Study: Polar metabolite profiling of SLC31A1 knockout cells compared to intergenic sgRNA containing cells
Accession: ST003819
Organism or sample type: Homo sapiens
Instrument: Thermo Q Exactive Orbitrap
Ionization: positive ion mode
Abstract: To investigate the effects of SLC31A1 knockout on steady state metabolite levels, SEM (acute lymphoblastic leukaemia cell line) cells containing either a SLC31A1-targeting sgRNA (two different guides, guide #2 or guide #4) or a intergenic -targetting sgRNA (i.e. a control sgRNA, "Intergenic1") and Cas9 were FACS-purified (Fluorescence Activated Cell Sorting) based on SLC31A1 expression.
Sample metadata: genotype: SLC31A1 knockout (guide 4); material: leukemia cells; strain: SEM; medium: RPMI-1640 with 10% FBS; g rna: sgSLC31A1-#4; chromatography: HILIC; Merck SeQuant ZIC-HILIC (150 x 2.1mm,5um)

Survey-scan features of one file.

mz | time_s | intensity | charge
181.159 | 122 | 3.4e5 | -
267.097 | 122 | 2.8e5 | -
413.189 | 122 | 2.7e5 | -
369.351 | 122 | 2.5e5 | -
274.151 | 122 | 2.4e5 | -
184.052 | 124 | 6.7e5 | -
230.118 | 124 | 3.5e5 | -
186.049 | 124 | 2.3e5 | -
388.254 | 125 | 1.1e6 | -
155.107 | 125 | 5.1e5 | -
309.126 | 125 | 5.0e5 | -
170.045 | 125 | 4.0e5 | -
210.040 | 125 | 3.2e5 | -
228.159 | 125 | 3.1e5 | -
266.223 | 125 | 3.0e5 | -
227.164 | 125 | 2.3e5 | -
198.185 | 126 | 1.0e6 | -
180.175 | 126 | 9.5e5 | -
193.143 | 126 | 9.3e5 | -
343.295 | 126 | 7.8e5 | -
395.995 | 126 | 5.6e5 | -
163.148 | 126 | 4.1e5 | -
266.172 | 126 | 3.8e5 | -
341.138 | 126 | 2.9e5 | -
126.055 | 126 | 2.5e5 | -
297.185 | 126 | 2.3e5 | -
344.227 | 127 | 1.3e6 | -
138.055 | 127 | 9.4e5 | -
277.180 | 127 | 4.0e5 | -
208.170 | 127 | 3.8e5 | -
491.040 | 127 | 3.4e5 | -
180.102 | 127 | 3.3e5 | -
413.022 | 127 | 3.2e5 | -
200.165 | 127 | 2.3e5 | -
240.232 | 127 | 2.2e5 | -
252.069 | 128 | 2.0e6 | 1
135.102 | 128 | 1.6e6 | -
236.047 | 128 | 1.4e6 | 1
327.201 | 128 | 4.7e5 | -
168.138 | 128 | 2.6e5 | -
226.071 | 129 | 9.2e5 | -
165.031 | 129 | 6.6e5 | -
213.076 | 129 | 3.3e5 | -
327.982 | 129 | 2.8e5 | -
85.076 | 130 | 1.3e6 | -
251.175 | 130 | 7.7e5 | -
233.124 | 130 | 3.7e5 | -
330.124 | 130 | 3.3e5 | -
169.072 | 130 | 3.0e5 | -
198.040 | 130 | 2.8e5 | -
269.113 | 130 | 2.6e5 | -
283.175 | 132 | 1.3e6 | 1
300.201 | 132 | 1.2e6 | -
299.076 | 132 | 8.9e5 | -
230.175 | 132 | 7.8e5 | -
241.034 | 132 | 5.6e5 | -
297.108 | 132 | 5.6e5 | -
310.249 | 132 | 5.0e5 | -
190.119 | 132 | 3.4e5 | -
389.188 | 132 | 3.4e5 | -
237.160 | 132 | 3.1e5 | -
208.133 | 132 | 2.8e5 | -
285.130 | 132 | 2.5e5 | -
166.159 | 132 | 2.2e5 | -
212.055 | 133 | 9.1e5 | -
183.076 | 133 | 8.8e5 | -
171.065 | 133 | 4.7e5 | -
253.104 | 133 | 3.2e5 | -
221.044 | 133 | 2.4e5 | -
485.083 | 133 | 2.3e5 | -
309.206 | 133 | 2.2e5 | -
427.095 | 134 | 1.7e6 | 1
151.087 | 134 | 1.6e6 | -
516.008 | 134 | 7.7e5 | 1
451.062 | 134 | 6.8e5 | -
263.102 | 134 | 4.7e5 | -
312.994 | 134 | 2.9e5 | -
139.123 | 134 | 2.8e5 | -
387.173 | 134 | 2.6e5 | -
156.138 | 134 | 2.5e5 | -
156.081 | 134 | 2.4e5 | -
198.112 | 134 | 2.3e5 | -
155.082 | 135 | 2.2e6 | 1
227.103 | 135 | 1.7e6 | -
174.149 | 135 | 1.3e6 | -
256.175 | 135 | 9.9e5 | -
313.967 | 135 | 6.5e5 | -
305.156 | 135 | 4.9e5 | -
262.151 | 135 | 4.3e5 | -
196.097 | 135 | 3.9e5 | -
284.132 | 135 | 3.8e5 | -
204.021 | 135 | 3.3e5 | -
355.147 | 135 | 3.1e5 | -
216.123 | 135 | 3.1e5 | -
184.170 | 135 | 3.0e5 | -
145.072 | 135 | 2.6e5 | -
228.050 | 135 | 2.4e5 | -
473.221 | 135 | 2.2e5 | -
198.149 | 136 | 8.9e5 | -
365.008 | 136 | 8.7e5 | -
135.092 | 136 | 7.3e5 | -
256.081 | 136 | 5.9e5 | -
367.005 | 136 | 5.8e5 | -
336.064 | 136 | 5.6e5 | -
227.988 | 136 | 4.2e5 | -
357.162 | 136 | 4.1e5 | -
325.136 | 136 | 3.9e5 | -
267.170 | 136 | 3.7e5 | -
130.086 | 136 | 3.5e5 | -
183.149 | 136 | 3.3e5 | -
326.243 | 136 | 3.1e5 | -
186.113 | 136 | 2.7e5 | -
346.183 | 136 | 2.6e5 | -
220.060 | 136 | 2.5e5 | -
166.086 | 136 | 2.5e5 | -
334.183 | 136 | 2.4e5 | -
304.110 | 136 | 2.2e5 | -
125.107 | 137 | 2.9e5 | -
197.128 | 137 | 2.6e5 | -
206.066 | 137 | 2.5e5 | -
221.092 | 139 | 1.2e6 | -
133.086 | 139 | 3.5e5 | -
202.053 | 140 | 8.7e5 | -
137.082 | 141 | 1.9e6 | -
140.082 | 141 | 1.8e6 | -
112.087 | 141 | 1.6e6 | -
73.076 | 141 | 1.5e6 | -
154.097 | 141 | 1.2e6 | -
151.098 | 141 | 1.2e6 | -
179.093 | 141 | 1.0e6 | -
98.071 | 141 | 9.8e5 | -
136.087 | 141 | 8.5e5 | -
152.082 | 141 | 7.2e5 | -
101.071 | 141 | 6.9e5 | -
126.066 | 141 | 6.2e5 | -
97.076 | 141 | 6.1e5 | -
123.066 | 141 | 5.9e5 | -
165.077 | 141 | 5.8e5 | -
207.124 | 141 | 5.1e5 | -
202.108 | 141 | 5.0e5 | -
156.077 | 141 | 4.7e5 | -
138.066 | 141 | 4.6e5 | -
125.082 | 141 | 4.5e5 | -
177.112 | 141 | 4.4e5 | -
165.114 | 141 | 4.3e5 | -
122.071 | 141 | 4.2e5 | -
110.071 | 141 | 4.0e5 | -
191.093 | 141 | 4.0e5 | -
232.119 | 141 | 4.0e5 | -
113.071 | 141 | 2.2e5 | -
213.087 | 142 | 1.4e6 | -
162.055 | 142 | 2.4e5 | -
154.050 | 144 | 2.3e6 | 1
332.331 | 144 | 5.1e5 | 1
194.085 | 144 | 5.0e5 | -
190.098 | 144 | 4.3e5 | -
241.071 | 144 | 3.7e5 | -
308.069 | 144 | 3.0e5 | -
169.133 | 146 | 5.6e5 | -
229.090 | 146 | 2.3e5 | -
199.071 | 147 | 8.8e5 | -
124.076 | 147 | 5.1e5 | -
239.066 | 147 | 3.2e5 | -
322.049 | 147 | 2.2e5 | -
197.081 | 147 | 2.2e5 | -
136.063 | 148 | 1.9e6 | 1
150.055 | 148 | 1.1e6 | -
168.079 | 148 | 9.6e5 | -
167.074 | 148 | 8.9e5 | -
167.075 | 148 | 8.8e5 | -
120.068 | 148 | 8.3e5 | -
268.960 | 148 | 6.8e5 | -
193.078 | 148 | 2.5e5 | -
226.107 | 148 | 2.4e5 | -
119.060 | 148 | 2.2e5 | -
182.081 | 149 | 1.9e6 | -
222.052 | 149 | 9.2e5 | -
136.039 | 149 | 7.8e5 | -
86.060 | 149 | 7.6e5 | -
198.053 | 149 | 6.1e5 | -
301.118 | 149 | 4.7e5 | 1
167.139 | 149 | 3.7e5 | -
271.055 | 149 | 3.2e5 | -
230.066 | 149 | 2.3e5 | -
148.060 | 150 | 6.2e5 | -
167.090 | 150 | 5.8e5 | -
201.076 | 150 | 3.3e5 | -
126.091 | 150 | 2.7e5 | -
149.045 | 150 | 2.2e5 | -
255.134 | 151 | 4.3e5 | -
166.071 | 151 | 2.3e5 | -
138.091 | 152 | 6.2e5 | -
193.097 | 152 | 2.7e5 | -
245.138 | 152 | 2.3e5 | -
148.087 | 154 | 9.4e5 | -
287.139 | 154 | 2.7e5 | -
241.082 | 156 | 1.0e6 | -
127.050 | 156 | 8.6e5 | -
127.039 | 156 | 8.1e5 | -
192.065 | 156 | 3.4e5 | -
